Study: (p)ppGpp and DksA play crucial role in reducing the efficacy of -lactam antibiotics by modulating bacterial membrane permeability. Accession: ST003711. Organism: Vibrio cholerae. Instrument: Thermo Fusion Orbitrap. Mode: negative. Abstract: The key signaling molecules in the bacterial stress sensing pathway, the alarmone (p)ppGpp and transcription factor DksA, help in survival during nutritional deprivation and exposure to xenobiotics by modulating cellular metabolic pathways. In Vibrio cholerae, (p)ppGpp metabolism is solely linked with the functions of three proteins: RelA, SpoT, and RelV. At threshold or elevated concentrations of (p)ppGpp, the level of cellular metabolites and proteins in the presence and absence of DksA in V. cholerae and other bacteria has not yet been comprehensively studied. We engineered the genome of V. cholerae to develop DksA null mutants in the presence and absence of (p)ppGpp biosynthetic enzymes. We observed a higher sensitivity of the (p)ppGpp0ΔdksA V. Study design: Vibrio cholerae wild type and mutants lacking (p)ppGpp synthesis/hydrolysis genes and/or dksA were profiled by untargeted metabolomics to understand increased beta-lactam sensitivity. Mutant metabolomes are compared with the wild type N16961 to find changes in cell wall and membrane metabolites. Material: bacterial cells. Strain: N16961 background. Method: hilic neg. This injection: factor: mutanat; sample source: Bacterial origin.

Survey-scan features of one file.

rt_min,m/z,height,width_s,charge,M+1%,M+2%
3.98,154.0369,1.0e4,51,-,-,-
3.98,234.1582,8.6e3,138,-,-,-
3.98,357.7188,8.3e3,80,-,-,-
3.98,486.5542,7.9e3,62,-,-,-
3.98,236.0790,7.0e3,12,-,-,-
3.98,278.8221,6.9e3,66,-,-,-
3.98,120.9287,5.4e3,43,-,-,-
3.98,242.2208,5.3e3,37,-,-,-
3.98,124.0014,5.0e3,34,-,-,-
3.98,180.0526,5.0e3,12,-,-,-
3.98,224.1657,4.9e3,41,-,-,-
4.01,93.0456,1.6e4,12,-,-,-
4.01,137.9178,1.5e4,82,-,-,-
4.01,159.0661,1.4e4,23,-,-,-
4.01,404.6325,1.2e4,66,-,-,-
4.01,153.0304,7.8e3,55,-,-,-
4.01,219.8455,7.1e3,50,-,-,-
4.01,200.1737,5.3e3,27,-,-,-
4.01,173.1182,5.0e3,9,-,-,-
4.01,250.9732,4.6e3,20,-,-,-
4.04,256.7672,5.0e4,83,-,-,-
4.04,177.0403,4.9e4,43,-,-,-
4.04,110.8999,1.9e4,83,-,-,-
4.04,162.9398,1.3e4,66,-,-,-
4.04,268.7932,1.2e4,50,-,-,-
4.04,346.9283,7.8e3,172,-,-,-
4.04,280.8117,6.6e3,44,-,-,-
4.04,314.8850,6.4e3,41,-,-,-
4.04,694.3756,6.1e3,12,-,-,-
4.04,324.9138,5.7e3,51,-,-,-
4.07,318.9759,5.3e4,32,-,-,-
4.07,257.8193,4.9e4,83,-,-,-
4.07,146.9658,2.2e4,73,-,-,-
4.07,466.8412,1.4e4,32,-,-,-
4.07,276.8249,1.0e4,78,-,-,-
4.07,468.5826,9.9e3,67,-,-,-
4.07,343.0204,9.7e3,30,-,-,-
4.07,452.8645,7.5e3,30,-,-,-
4.07,507.5812,7.2e3,60,-,-,-
4.07,310.8982,7.0e3,48,-,-,-
4.07,450.8673,6.1e3,23,-,-,-
4.07,762.3165,5.5e3,30,-,-,-
4.07,374.8019,5.0e3,55,-,-,-
4.10,102.9567,2.1e4,83,-,-,-
4.10,392.9085,2.0e4,30,-,-,-
4.10,303.0020,1.5e4,28,-,-,-
4.10,200.0564,1.5e4,20,-,-,-
4.10,616.7037,9.5e3,25,-,-,-
4.10,122.0326,9.0e3,154,-,-,-
4.10,164.8393,8.9e3,23,-,-,-
4.10,544.7684,8.4e3,28,-,-,-
4.10,478.5651,7.8e3,55,-,-,-
4.10,345.9951,7.4e3,30,-,-,-
4.10,329.0048,7.3e3,27,-,-,-
4.10,396.9027,6.9e3,30,-,-,-
4.10,238.8011,5.8e3,21,-,-,-
4.10,284.8954,5.6e3,41,-,-,-
4.10,293.0032,5.0e3,53,-,-,-
4.10,528.6330,4.9e3,23,-,-,-
4.13,320.9731,2.0e4,32,-,-,-
4.13,468.8384,1.8e4,28,-,-,-
4.13,300.8693,1.1e4,66,-,-,-
4.13,342.7259,9.3e3,35,-,-,-
4.13,686.3868,9.0e3,57,-,-,-
4.13,104.9537,8.9e3,69,-,-,-
4.13,376.9346,7.3e3,25,-,-,-
4.13,470.8357,7.0e3,27,-,-,-
4.13,406.9495,6.4e3,151,-,-,-
4.13,85.0041,5.7e3,37,-,-,-
4.13,121.0390,5.2e3,9,-,-,-
4.13,470.5801,5.1e3,32,-,-,-
4.13,145.9496,4.9e3,43,-,-,-
4.13,417.2510,4.7e3,20,-,-,-
4.13,676.6595,4.6e3,7,-,-,-
4.16,408.6269,2.2e4,83,-,-,-
4.16,394.9056,1.6e4,32,-,-,-
4.16,219.9785,1.6e4,9,-,-,-
4.16,690.3808,1.4e4,48,-,-,-
4.16,359.7160,1.3e4,110,-,-,-
4.16,290.8405,1.2e4,62,-,-,-
4.16,542.7712,1.2e4,27,-,-,-
4.16,692.3778,8.9e3,76,-,-,-
4.16,284.1618,8.1e3,27,-,-,-
4.16,526.7971,6.5e3,30,-,-,-
4.16,692.6336,6.2e3,16,-,-,-
4.16,216.9078,5.4e3,32,-,-,-
4.16,160.9354,5.0e3,23,-,-,-
4.16,374.6815,4.9e3,46,-,-,-
4.19,120.9276,2.3e4,82,-,-,-
4.19,74.0246,1.9e4,14,-,-,-
4.19,464.5876,1.5e4,55,-,-,-
4.19,121.9439,1.5e4,76,-,-,-
4.19,359.1251,1.0e4,11,-,-,-
4.19,115.9205,9.0e3,82,-,-,-
4.19,187.0378,8.3e3,32,-,-,-
4.19,674.4071,8.1e3,57,-,-,-
4.19,560.4868,6.7e3,44,-,-,-
4.19,267.2331,5.4e3,32,-,-,-
4.19,378.9318,5.4e3,21,-,-,-
4.19,344.7233,4.8e3,23,-,-,-
